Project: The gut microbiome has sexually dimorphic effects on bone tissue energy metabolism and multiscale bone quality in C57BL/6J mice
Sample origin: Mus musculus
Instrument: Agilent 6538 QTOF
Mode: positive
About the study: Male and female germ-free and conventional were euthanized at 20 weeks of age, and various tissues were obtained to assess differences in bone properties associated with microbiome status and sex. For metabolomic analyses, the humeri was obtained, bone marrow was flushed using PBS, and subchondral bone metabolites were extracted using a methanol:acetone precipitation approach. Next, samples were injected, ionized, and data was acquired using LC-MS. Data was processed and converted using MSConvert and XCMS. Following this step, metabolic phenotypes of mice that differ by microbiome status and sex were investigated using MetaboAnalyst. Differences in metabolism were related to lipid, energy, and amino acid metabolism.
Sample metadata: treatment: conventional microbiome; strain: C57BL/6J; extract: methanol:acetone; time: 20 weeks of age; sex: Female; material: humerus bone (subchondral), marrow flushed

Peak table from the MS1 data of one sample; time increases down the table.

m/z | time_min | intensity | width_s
488.306 | 5.55 | 9.0e3 | 11
177.019 | 5.57 | 5.5e3 | 30
462.294 | 5.59 | 5.4e3 | 5
361.269 | 5.62 | 8.6e3 | 8
564.242 | 5.62 | 6.1e3 | 11
120.097 | 5.64 | 5.5e3 | 22
126.965 | 5.68 | 4.5e3 | 7
313.269 | 5.71 | 6.9e3 | 10
500.267 | 5.71 | 5.7e3 | 11
166.133 | 5.73 | 7.2e3 | 22
479.287 | 5.73 | 6.5e3 | 8
653.543 | 5.73 | 6.3e3 | 12
520.275 | 5.73 | 5.4e3 | 8
925.511 | 5.75 | 7.1e3 | 15
124.210 | 5.75 | 4.8e3 | 12
947.491 | 5.75 | 4.6e3 | 11
949.508 | 5.75 | 3.2e3 | 7
139.104 | 5.77 | 8.6e3 | 38
955.516 | 5.77 | 5.1e3 | 11
124.253 | 5.77 | 4.7e3 | 14
907.521 | 5.77 | 4.2e3 | 12
473.245 | 5.77 | 4.0e3 | 11
989.473 | 5.80 | 4.0e3 | 8
124.191 | 5.82 | 6.2e3 | 37
943.470 | 5.82 | 4.7e3 | 12
859.518 | 5.82 | 4.4e3 | 14
493.105 | 5.82 | 3.8e3 | 5
502.253 | 5.84 | 9.2e3 | 7
965.539 | 5.84 | 5.7e3 | 5
577.512 | 5.84 | 4.9e3 | 7
885.539 | 5.87 | 8.5e3 | 12
603.523 | 5.87 | 8.4e3 | 14
471.122 | 5.87 | 8.1e3 | 12
124.245 | 5.87 | 4.7e3 | 8
440.308 | 5.89 | 8.1e3 | 7
495.123 | 5.89 | 7.3e3 | 10
901.541 | 5.89 | 5.7e3 | 5
357.241 | 5.89 | 4.5e3 | 11
866.578 | 5.91 | 7.5e3 | 10
152.115 | 6.25 | 7.6e3 | 23
836.532 | 6.27 | 6.8e3 | 18
506.353 | 6.27 | 6.2e3 | 15
570.272 | 6.30 | 7.9e3 | 14
118.120 | 6.30 | 7.2e3 | 16
139.104 | 6.30 | 5.3e3 | 15
879.583 | 6.30 | 4.9e3 | 11
123.135 | 6.30 | 4.5e3 | 20
790.547 | 6.32 | 7.2e3 | 16
933.537 | 6.32 | 4.1e3 | 11
839.591 | 6.34 | 8.3e3 | 5
420.297 | 6.34 | 8.2e3 | 5
139.100 | 6.34 | 5.0e3 | 11
909.534 | 6.36 | 8.8e3 | 16
627.526 | 6.36 | 8.7e3 | 18
792.543 | 6.36 | 7.3e3 | 15
837.536 | 6.36 | 3.4e3 | 10
150.123 | 6.39 | 6.0e3 | 23
166.128 | 6.39 | 5.7e3 | 15
115.960 | 6.39 | 3.6e3 | 10
108.077 | 6.41 | 8.3e3 | 23
825.541 | 6.41 | 4.9e3 | 5
135.923 | 6.43 | 9.0e3 | 22
885.529 | 6.43 | 3.3e3 | 5
132.075 | 6.43 | 3.2e3 | 7
643.279 | 6.46 | 3.8e3 | 7
111.943 | 6.48 | 9.1e3 | 23
137.962 | 6.48 | 5.9e3 | 19
583.318 | 6.48 | 4.2e3 | 5
127.028 | 6.50 | 8.8e3 | 7
101.962 | 6.50 | 6.7e3 | 22
120.907 | 6.50 | 6.0e3 | 14
557.825 | 6.52 | 6.8e3 | 5
853.645 | 6.55 | 6.4e3 | 5
418.324 | 6.57 | 8.7e3 | 8
425.296 | 6.57 | 8.7e3 | 7
841.638 | 6.57 | 8.1e3 | 5
903.565 | 6.57 | 7.8e3 | 5
905.573 | 6.57 | 7.4e3 | 7
893.613 | 6.57 | 6.8e3 | 5
147.087 | 6.57 | 5.7e3 | 22
966.534 | 6.57 | 5.5e3 | 5
840.631 | 6.59 | 8.3e3 | 5
807.623 | 6.59 | 7.5e3 | 5
447.327 | 6.71 | 8.6e3 | 7
803.487 | 6.73 | 9.2e3 | 7
747.594 | 6.73 | 7.8e3 | 5
278.074 | 6.77 | 8.0e3 | 8
756.540 | 6.80 | 5.4e3 | 10
627.526 | 6.80 | 4.0e3 | 7
602.336 | 6.82 | 7.4e3 | 5
152.115 | 6.82 | 5.8e3 | 89
124.163 | 6.82 | 3.8e3 | 8
159.073 | 6.84 | 4.2e3 | 8
909.534 | 6.84 | 3.6e3 | 5
115.960 | 6.86 | 5.0e3 | 7
123.135 | 6.86 | 4.0e3 | 230
101.962 | 6.89 | 8.3e3 | 8
147.087 | 6.91 | 6.5e3 | 236
622.249 | 6.93 | 9.0e3 | 7
652.281 | 6.93 | 8.4e3 | 5
203.145 | 6.93 | 6.6e3 | 19
120.964 | 6.98 | 3.9e3 | 12
237.987 | 7.00 | 6.9e3 | 11
239.234 | 7.02 | 8.7e3 | 5
596.257 | 7.02 | 8.6e3 | 7
478.320 | 7.02 | 8.5e3 | 14
135.923 | 7.02 | 8.3e3 | 38
586.304 | 7.02 | 7.7e3 | 5
112.987 | 7.02 | 7.5e3 | 11
296.050 | 7.02 | 6.3e3 | 8
295.188 | 7.02 | 6.1e3 | 10
316.021 | 7.02 | 6.0e3 | 5
427.321 | 7.02 | 5.3e3 | 54
162.943 | 7.02 | 5.2e3 | 15
140.540 | 7.02 | 5.0e3 | 8
426.315 | 7.09 | 6.6e3 | 44
120.907 | 7.09 | 5.9e3 | 61
111.943 | 7.11 | 7.2e3 | 18
623.864 | 7.14 | 4.8e3 | 5
102.088 | 7.14 | 3.2e3 | 12
790.547 | 7.14 | 2.7e3 | 19
435.302 | 7.14 | 2.6e3 | 8
137.962 | 7.16 | 6.9e3 | 114
566.309 | 7.16 | 5.5e3 | 5
139.104 | 7.16 | 3.7e3 | 7
124.163 | 7.16 | 3.0e3 | 61
154.129 | 7.18 | 7.8e3 | 15
198.121 | 7.18 | 6.9e3 | 22
120.968 | 7.18 | 4.6e3 | 40
371.762 | 7.18 | 3.7e3 | 31
385.274 | 7.18 | 3.2e3 | 34
236.076 | 7.23 | 4.7e3 | 19
139.121 | 7.23 | 3.7e3 | 29
100.928 | 7.23 | 3.2e3 | 29
176.113 | 7.23 | 2.9e3 | 14
122.903 | 7.23 | 2.9e3 | 20
149.935 | 7.23 | 2.0e3 | 19
115.960 | 7.25 | 5.3e3 | 30
427.824 | 7.25 | 2.8e3 | 18
146.064 | 7.27 | 4.4e3 | 26
133.964 | 7.27 | 3.3e3 | 26
925.501 | 7.27 | 2.0e3 | 15
204.884 | 7.30 | 6.3e3 | 93
386.757 | 7.30 | 3.4e3 | 48
792.543 | 7.30 | 2.5e3 | 33
124.202 | 7.30 | 1.7e3 | 8
178.884 | 7.32 | 4.2e3 | 26
102.951 | 7.34 | 7.6e3 | 68
139.104 | 7.34 | 3.7e3 | 25
645.875 | 7.34 | 2.4e3 | 5
121.086 | 7.34 | 2.4e3 | 48
126.089 | 7.34 | 2.1e3 | 5
124.268 | 7.34 | 1.5e3 | 18
118.907 | 7.36 | 8.4e3 | 101
108.077 | 7.36 | 6.1e3 | 123
221.874 | 7.36 | 3.0e3 | 48
124.229 | 7.36 | 1.8e3 | 14
142.974 | 7.39 | 5.9e3 | 82
217.103 | 7.39 | 4.1e3 | 26
101.990 | 7.41 | 2.3e3 | 287
124.198 | 7.41 | 1.5e3 | 8
114.914 | 7.43 | 7.9e3 | 61
162.916 | 7.43 | 6.3e3 | 89
123.154 | 7.43 | 2.1e3 | 19
197.891 | 7.45 | 2.5e3 | 41
116.951 | 7.48 | 3.0e3 | 19
117.957 | 7.48 | 2.1e3 | 7
246.857 | 7.48 | 1.6e3 | 10
140.915 | 7.50 | 4.7e3 | 53
788.661 | 7.50 | 1.7e3 | 8
670.365 | 7.52 | 6.2e3 | 8
115.956 | 7.52 | 5.6e3 | 14
139.117 | 7.52 | 3.5e3 | 20
114.955 | 7.55 | 6.2e3 | 169
318.871 | 7.55 | 3.1e3 | 57
141.953 | 7.57 | 5.9e3 | 46
292.869 | 7.57 | 1.7e3 | 23
413.311 | 7.59 | 3.0e3 | 18
126.997 | 7.59 | 1.9e3 | 30
185.058 | 7.61 | 3.5e3 | 38
153.064 | 7.61 | 3.1e3 | 8
248.893 | 7.61 | 1.9e3 | 20
130.998 | 7.61 | 1.8e3 | 20
232.886 | 7.64 | 2.3e3 | 16
116.970 | 7.64 | 2.2e3 | 12
113.939 | 7.66 | 3.7e3 | 57
143.995 | 7.68 | 6.1e3 | 94
125.984 | 7.68 | 4.7e3 | 54
205.905 | 7.68 | 4.2e3 | 119
226.152 | 7.68 | 2.4e3 | 27
110.974 | 7.68 | 2.2e3 | 11
288.918 | 7.68 | 2.2e3 | 87
282.902 | 7.68 | 1.8e3 | 12
469.252 | 7.70 | 4.4e3 | 7
191.072 | 7.70 | 3.9e3 | 49
162.123 | 7.70 | 2.9e3 | 59
115.960 | 7.73 | 5.7e3 | 35
212.100 | 7.73 | 3.9e3 | 50
168.111 | 7.73 | 3.8e3 | 42
125.960 | 7.73 | 1.9e3 | 14
147.108 | 7.75 | 4.5e3 | 60
166.128 | 7.75 | 4.1e3 | 59
725.546 | 7.75 | 2.3e3 | 23
107.947 | 7.77 | 6.4e3 | 211
178.884 | 7.77 | 4.2e3 | 31
126.101 | 7.77 | 4.0e3 | 49
102.088 | 7.77 | 2.5e3 | 45
102.937 | 7.77 | 2.2e3 | 7
231.905 | 7.79 | 5.4e3 | 108
123.054 | 7.82 | 2.4e3 | 18
170.087 | 7.84 | 7.3e3 | 46
220.854 | 7.84 | 3.1e3 | 11
161.977 | 7.84 | 1.9e3 | 5
108.957 | 7.86 | 4.5e3 | 37
120.078 | 7.86 | 2.9e3 | 74
102.923 | 7.91 | 3.6e3 | 22
714.394 | 7.91 | 2.2e3 | 7
184.883 | 7.91 | 2.0e3 | 20
399.763 | 7.91 | 1.5e3 | 15
245.013 | 7.93 | 4.6e3 | 26
116.947 | 7.93 | 2.1e3 | 25
130.155 | 7.93 | 1.9e3 | 16
245.095 | 7.93 | 1.4e3 | 16
120.933 | 7.95 | 8.5e3 | 30
123.962 | 7.95 | 6.5e3 | 166
217.103 | 7.98 | 4.6e3 | 29
254.965 | 7.98 | 2.8e3 | 20
338.919 | 7.98 | 2.1e3 | 14
703.560 | 8.00 | 2.6e3 | 16
133.964 | 8.00 | 2.0e3 | 18
122.080 | 8.00 | 2.0e3 | 35
125.068 | 8.00 | 1.9e3 | 11
197.886 | 8.00 | 1.7e3 | 10
223.030 | 8.02 | 3.6e3 | 29
139.121 | 8.02 | 2.4e3 | 23
256.902 | 8.04 | 2.8e3 | 94
232.886 | 8.04 | 2.2e3 | 7
139.117 | 8.07 | 2.6e3 | 27
153.064 | 8.07 | 2.3e3 | 19
111.943 | 8.09 | 5.6e3 | 18
220.875 | 8.09 | 2.4e3 | 59
124.237 | 8.11 | 1.5e3 | 11
836.533 | 8.11 | 1.4e3 | 22
220.860 | 8.14 | 3.3e3 | 59
128.960 | 8.14 | 2.9e3 | 44
110.974 | 8.14 | 1.6e3 | 12
121.086 | 8.16 | 2.3e3 | 83
305.154 | 8.16 | 1.9e3 | 16
131.959 | 8.18 | 1.8e3 | 29
124.163 | 8.20 | 2.4e3 | 49
123.154 | 8.20 | 1.9e3 | 178
115.956 | 8.25 | 5.6e3 | 38
198.121 | 8.27 | 1.7e3 | 12
262.918 | 8.27 | 1.6e3 | 125
124.202 | 8.27 | 1.4e3 | 16
123.007 | 8.29 | 2.3e3 | 202
787.655 | 8.29 | 1.7e3 | 20
835.660 | 8.29 | 1.5e3 | 14
139.121 | 8.32 | 2.7e3 | 11
197.891 | 8.32 | 1.8e3 | 30
126.097 | 8.34 | 2.4e3 | 27
128.948 | 8.34 | 2.3e3 | 15
130.998 | 8.34 | 2.0e3 | 14
426.315 | 8.34 | 1.3e3 | 7
175.915 | 8.36 | 2.8e3 | 121
158.946 | 8.36 | 1.8e3 | 8
248.893 | 8.39 | 2.5e3 | 155
174.874 | 8.39 | 2.2e3 | 188
160.947 | 8.39 | 2.1e3 | 41
191.072 | 8.39 | 1.7e3 | 20
215.119 | 8.39 | 1.6e3 | 52
226.948 | 8.39 | 1.5e3 | 11
111.940 | 8.41 | 5.7e3 | 80
184.883 | 8.41 | 2.0e3 | 8
245.095 | 8.41 | 1.6e3 | 14
112.046 | 8.41 | 1.5e3 | 15
217.103 | 8.45 | 4.9e3 | 40
246.857 | 8.45 | 2.5e3 | 102
220.875 | 8.45 | 2.4e3 | 18
526.298 | 8.45 | 2.3e3 | 5
528.622 | 8.45 | 1.7e3 | 5
139.100 | 8.48 | 2.3e3 | 18
132.075 | 8.50 | 2.4e3 | 95
130.155 | 8.50 | 1.8e3 | 16
166.133 | 8.52 | 2.6e3 | 7
305.148 | 8.52 | 2.1e3 | 7
220.932 | 8.52 | 1.8e3 | 33
124.299 | 8.52 | 1.3e3 | 15
102.053 | 8.52 | 1.2e3 | 10
100.928 | 8.54 | 3.2e3 | 67
147.108 | 8.54 | 2.2e3 | 29
110.970 | 8.54 | 1.5e3 | 15
116.102 | 8.57 | 2.3e3 | 35
792.543 | 8.57 | 1.4e3 | 35
120.968 | 8.59 | 6.2e3 | 25
141.957 | 8.59 | 5.4e3 | 5
198.125 | 8.59 | 1.6e3 | 14
542.627 | 8.61 | 5.1e3 | 5
226.152 | 8.61 | 1.7e3 | 18
144.923 | 8.61 | 1.7e3 | 30
130.998 | 8.61 | 1.6e3 | 15
124.284 | 8.63 | 1.2e3 | 18
124.307 | 8.63 | 1.1e3 | 23
108.957 | 8.66 | 5.6e3 | 168
134.891 | 8.66 | 2.7e3 | 63
128.948 | 8.66 | 2.6e3 | 18
201.883 | 8.66 | 2.5e3 | 191
161.101 | 8.66 | 1.5e3 | 15
126.997 | 8.66 | 1.5e3 | 16
102.088 | 8.68 | 2.3e3 | 83
132.099 | 8.68 | 1.8e3 | 11
158.946 | 8.68 | 1.7e3 | 56
166.128 | 8.70 | 3.1e3 | 95
139.121 | 8.70 | 2.5e3 | 20
131.959 | 8.70 | 2.0e3 | 33
135.923 | 8.73 | 2.0e3 | 7
295.188 | 8.73 | 2.0e3 | 110
734.567 | 8.73 | 1.9e3 | 11
115.975 | 8.75 | 6.9e3 | 135
120.964 | 8.75 | 5.9e3 | 95
214.136 | 8.75 | 2.7e3 | 252
557.299 | 8.75 | 2.5e3 | 8
130.155 | 8.75 | 1.6e3 | 12
193.923 | 8.77 | 2.3e3 | 7
124.191 | 8.77 | 1.3e3 | 19
158.959 | 8.77 | 1.2e3 | 10
102.053 | 8.79 | 1.7e3 | 19
133.964 | 8.79 | 1.5e3 | 12
324.886 | 8.79 | 1.3e3 | 11
111.965 | 8.82 | 1.8e3 | 11
164.925 | 8.82 | 1.7e3 | 22
371.259 | 8.82 | 1.4e3 | 16
126.965 | 8.84 | 5.5e3 | 8
117.957 | 8.84 | 1.5e3 | 19
149.935 | 8.84 | 1.4e3 | 8
124.175 | 8.86 | 1.6e3 | 60
194.932 | 8.86 | 1.4e3 | 10
254.860 | 8.86 | 1.1e3 | 7
139.117 | 8.88 | 2.6e3 | 57
193.928 | 8.88 | 1.8e3 | 8
305.154 | 8.91 | 2.3e3 | 19
126.089 | 8.91 | 2.2e3 | 33
124.160 | 8.91 | 2.1e3 | 65
232.886 | 8.91 | 1.6e3 | 12
104.954 | 8.91 | 1.6e3 | 31
124.194 | 8.91 | 1.4e3 | 16
272.873 | 8.93 | 1.1e3 | 11
571.976 | 8.95 | 3.0e3 | 5
139.104 | 8.95 | 2.7e3 | 49
226.158 | 8.95 | 1.9e3 | 11
100.928 | 8.98 | 2.9e3 | 95
100.939 | 8.98 | 2.1e3 | 15
136.057 | 9.00 | 4.5e3 | 45
305.148 | 9.00 | 1.7e3 | 8
126.997 | 9.00 | 1.5e3 | 20
787.655 | 9.00 | 1.1e3 | 15
226.152 | 9.02 | 1.5e3 | 11
213.886 | 9.02 | 1.4e3 | 18
161.977 | 9.02 | 1.3e3 | 22
217.097 | 9.04 | 4.2e3 | 12
126.097 | 9.04 | 1.4e3 | 12
288.918 | 9.07 | 2.4e3 | 97
116.947 | 9.07 | 2.1e3 | 61
128.948 | 9.09 | 2.2e3 | 18
125.960 | 9.09 | 1.8e3 | 8
220.854 | 9.09 | 1.6e3 | 33
734.567 | 9.09 | 1.5e3 | 14
160.947 | 9.09 | 1.3e3 | 10
289.119 | 9.09 | 1.2e3 | 7
134.891 | 9.11 | 3.0e3 | 63
148.105 | 9.11 | 2.6e3 | 11
148.093 | 9.11 | 1.9e3 | 25
115.956 | 9.13 | 5.9e3 | 19
186.105 | 9.13 | 1.4e3 | 11
110.941 | 9.16 | 4.8e3 | 208
126.961 | 9.16 | 4.5e3 | 46
121.964 | 9.16 | 1.2e3 | 12
158.959 | 9.16 | 1.2e3 | 7
734.557 | 9.18 | 2.0e3 | 31
112.954 | 9.20 | 8.5e3 | 225
305.154 | 9.20 | 2.0e3 | 29
126.089 | 9.20 | 1.8e3 | 22
220.932 | 9.20 | 1.8e3 | 30
114.088 | 9.20 | 1.3e3 | 23
130.998 | 9.23 | 1.9e3 | 52
285.271 | 9.23 | 1.4e3 | 15
116.069 | 9.23 | 1.4e3 | 16
184.070 | 9.25 | 4.3e3 | 11
221.015 | 9.25 | 3.7e3 | 8
113.939 | 9.25 | 2.7e3 | 23
135.923 | 9.27 | 2.5e3 | 15
601.662 | 9.27 | 2.4e3 | 5
112.987 | 9.27 | 2.2e3 | 18
281.092 | 9.27 | 1.7e3 | 5
120.903 | 9.27 | 1.6e3 | 12
128.960 | 9.29 | 3.2e3 | 41
125.964 | 9.29 | 1.5e3 | 14
324.886 | 9.29 | 1.4e3 | 16
124.191 | 9.29 | 1.3e3 | 18
111.943 | 9.32 | 3.3e3 | 12
